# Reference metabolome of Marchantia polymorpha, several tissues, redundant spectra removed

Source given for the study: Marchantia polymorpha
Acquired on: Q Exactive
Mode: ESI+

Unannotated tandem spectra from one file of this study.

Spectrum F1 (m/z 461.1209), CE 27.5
67.055/324
70.066/999
70.944/303
72.081/425
84.045/345
84.081/620
86.097/982
127.039/448
136.077/436
156.102/887
248.774/440

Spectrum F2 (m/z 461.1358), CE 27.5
84.081/139
210.839/114
255.055/99
461.137/999

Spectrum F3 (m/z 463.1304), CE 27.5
54.729/75
73.350/92
79.412/70
105.070/81
115.161/91
126.717/86
250.118/112
405.552/115
463.133/999

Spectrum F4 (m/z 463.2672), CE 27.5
91.055/199
401.843/307
430.655/274
463.266/999

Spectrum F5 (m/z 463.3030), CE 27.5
154.159/139
287.055/262
362.135/174
445.295/581
463.300/999

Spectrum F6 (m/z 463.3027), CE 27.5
56.154/49
57.414/56
58.819/52
78.545/62
95.628/61
153.673/73
232.036/72
445.290/417
463.303/999

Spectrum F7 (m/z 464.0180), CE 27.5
70.066/61
91.056/64
96.988/84
98.955/66
109.118/65
211.162/70
277.119/71
301.963/121
464.018/999

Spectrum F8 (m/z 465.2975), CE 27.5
92.042/78
181.148/88
183.967/80
185.209/79
304.815/85
345.700/90
465.298/999

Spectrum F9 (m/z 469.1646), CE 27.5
51.966/441
59.987/578
121.065/791
197.061/897
211.075/780
227.072/999
240.267/638
241.085/991
257.782/650
469.162/904

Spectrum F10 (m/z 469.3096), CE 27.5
52.958/146
55.055/275
57.071/253
69.071/368
72.078/169
81.071/536
93.071/305
95.086/483
107.086/321
109.102/220
111.045/290
121.102/357
190.198/228
199.973/209
237.186/229
293.249/375
392.282/372
469.308/999

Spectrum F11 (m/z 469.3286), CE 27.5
67.055/287
98.985/962
126.890/286
155.010/508
183.043/403
195.164/349
221.157/348
287.238/391
460.774/394
469.329/999

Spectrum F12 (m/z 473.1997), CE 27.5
70.066/46
72.081/36
86.097/64
92.001/29
115.928/28
129.102/32
167.107/64
265.225/30
329.155/34
411.198/111
473.199/999
